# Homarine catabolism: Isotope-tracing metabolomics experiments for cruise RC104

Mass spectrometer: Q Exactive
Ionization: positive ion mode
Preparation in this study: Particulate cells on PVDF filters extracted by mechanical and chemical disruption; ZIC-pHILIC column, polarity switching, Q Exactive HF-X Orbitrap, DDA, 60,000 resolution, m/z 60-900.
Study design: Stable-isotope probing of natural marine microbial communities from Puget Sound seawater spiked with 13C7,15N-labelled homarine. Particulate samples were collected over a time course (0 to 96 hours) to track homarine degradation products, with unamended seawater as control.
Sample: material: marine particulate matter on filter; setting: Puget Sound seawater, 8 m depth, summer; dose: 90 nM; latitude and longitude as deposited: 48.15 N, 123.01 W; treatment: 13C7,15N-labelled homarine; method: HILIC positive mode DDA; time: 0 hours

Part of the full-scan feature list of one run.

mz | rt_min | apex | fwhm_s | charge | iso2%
95.050 | 12.04 | 3.0e4 | 14 | - | -
215.089 | 12.04 | 1.8e4 | 10 | - | -
325.113 | 12.04 | 8.1e3 | 6 | - | -
147.008 | 12.04 | 7.7e3 | 21 | - | -
104.037 | 12.04 | 6.9e3 | 28 | - | -
365.105 | 12.07 | 1.1e4 | 16 | - | -
454.960 | 12.07 | 9.5e3 | 35 | - | -
77.039 | 12.07 | 6.6e3 | 22 | - | -
69.034 | 12.09 | 1.6e4 | 13 | - | -
352.259 | 12.09 | 1.1e4 | 159 | - | -
416.978 | 12.09 | 6.9e3 | 13 | - | -
345.941 | 12.09 | 6.7e3 | 17 | - | -
179.074 | 12.11 | 2.6e4 | 7 | - | -
279.059 | 12.11 | 1.7e4 | 14 | - | -
183.035 | 12.11 | 1.4e4 | 14 | - | -
159.017 | 12.11 | 1.3e4 | 14 | - | -
137.056 | 12.11 | 1.1e4 | 191 | - | -
144.102 | 12.11 | 1.0e4 | 20 | - | -
156.984 | 12.11 | 1.0e4 | 10 | - | -
257.153 | 12.11 | 9.4e3 | 35 | - | -
243.207 | 12.11 | 9.2e3 | 7 | - | -
273.127 | 12.11 | 8.0e3 | 14 | - | -
308.116 | 12.14 | 1.7e4 | 18 | - | -
125.047 | 12.14 | 1.2e4 | 24 | - | -
274.068 | 12.14 | 1.2e4 | 14 | - | -
143.040 | 12.14 | 8.3e3 | 13 | - | -
74.101 | 12.14 | 8.1e3 | 7 | - | -
253.083 | 12.16 | 1.4e4 | 21 | - | -
83.066 | 12.16 | 1.2e4 | 7 | - | -
221.088 | 12.16 | 1.0e4 | 18 | - | -
117.114 | 12.16 | 8.6e3 | 46 | - | -
217.107 | 12.16 | 7.4e3 | 29 | - | -
94.052 | 12.16 | 6.7e3 | 14 | - | -
357.026 | 12.18 | 3.0e4 | 22 | - | -
171.076 | 12.18 | 2.8e4 | 19 | - | -
135.067 | 12.18 | 2.5e4 | 18 | - | -
131.047 | 12.18 | 2.4e4 | 19 | - | -
291.029 | 12.18 | 2.3e4 | 24 | - | -
152.074 | 12.18 | 2.2e4 | 18 | - | -
317.083 | 12.18 | 2.0e4 | 14 | - | -
117.066 | 12.18 | 1.5e4 | 29 | - | -
206.077 | 12.18 | 1.4e4 | 18 | - | -
106.053 | 12.18 | 1.3e4 | 21 | - | -
85.029 | 12.18 | 1.1e4 | 24 | - | -
210.072 | 12.18 | 9.9e3 | 17 | - | -
273.253 | 12.18 | 9.6e3 | 24 | - | -
293.026 | 12.18 | 7.0e3 | 10 | - | -
292.063 | 12.21 | 4.0e4 | 19 | - | -
233.038 | 12.21 | 4.0e4 | 21 | - | -
88.058 | 12.21 | 2.4e4 | 18 | - | -
136.064 | 12.21 | 2.2e4 | 15 | - | -
212.057 | 12.21 | 1.8e4 | 17 | - | -
153.071 | 12.21 | 1.5e4 | 15 | - | -
89.055 | 12.21 | 1.5e4 | 14 | - | -
188.067 | 12.21 | 1.2e4 | 18 | - | -
123.016 | 12.21 | 9.6e3 | 13 | - | -
131.034 | 12.21 | 9.5e3 | 13 | - | -
114.111 | 12.21 | 8.3e3 | 13 | - | -
338.050 | 12.21 | 7.3e3 | 10 | - | -
95.050 | 12.23 | 2.7e4 | 6 | - | -
151.070 | 12.23 | 2.1e4 | 19 | - | -
85.042 | 12.23 | 1.8e4 | 17 | - | -
336.052 | 12.23 | 1.5e4 | 24 | - | -
268.060 | 12.23 | 1.4e4 | 19 | - | -
294.060 | 12.23 | 1.1e4 | 19 | - | -
133.063 | 12.23 | 9.5e3 | 25 | - | -
327.037 | 12.23 | 8.7e3 | 19 | - | -
187.126 | 12.23 | 8.2e3 | 53 | - | -
213.054 | 12.25 | 1.7e4 | 21 | - | -
238.052 | 12.25 | 1.5e4 | 17 | - | -
130.086 | 12.25 | 1.3e4 | 77 | - | -
359.024 | 12.25 | 1.2e4 | 14 | - | -
164.612 | 12.25 | 9.7e3 | 83 | - | -
523.206 | 12.25 | 9.2e3 | 14 | - | -
229.067 | 12.28 | 2.1e4 | 19 | - | -
350.053 | 12.28 | 1.2e4 | 17 | - | -
307.006 | 12.28 | 1.2e4 | 15 | - | -
259.030 | 12.28 | 1.0e4 | 18 | - | -
145.934 | 12.28 | 9.5e3 | 25 | - | -
249.016 | 12.28 | 8.5e3 | 11 | - | -
524.966 | 12.28 | 8.4e3 | 19 | - | -
208.170 | 12.28 | 8.2e3 | 24 | - | -
254.080 | 12.30 | 2.2e4 | 18 | - | -
159.017 | 12.30 | 1.3e4 | 40 | - | -
343.015 | 12.30 | 8.9e3 | 18 | - | -
161.128 | 12.30 | 7.7e3 | 10 | - | -
308.040 | 12.32 | 2.2e4 | 21 | - | -
117.102 | 12.32 | 1.1e4 | 10 | - | -
98.072 | 12.32 | 9.5e3 | 136 | - | -
103.059 | 12.32 | 8.3e3 | 17 | - | -
105.111 | 12.35 | 1.8e4 | 83 | - | -
142.048 | 12.35 | 1.7e4 | 17 | - | -
396.394 | 12.35 | 1.5e4 | 14 | - | -
153.090 | 12.35 | 9.0e3 | 17 | - | -
341.038 | 12.35 | 6.8e3 | 10 | - | -
95.050 | 12.37 | 2.9e4 | 10 | - | -
118.061 | 12.37 | 1.9e4 | 14 | - | -
246.156 | 12.37 | 1.2e4 | 26 | - | -
141.139 | 12.37 | 9.3e3 | 69 | - | -
558.917 | 12.37 | 8.2e3 | 16 | - | -
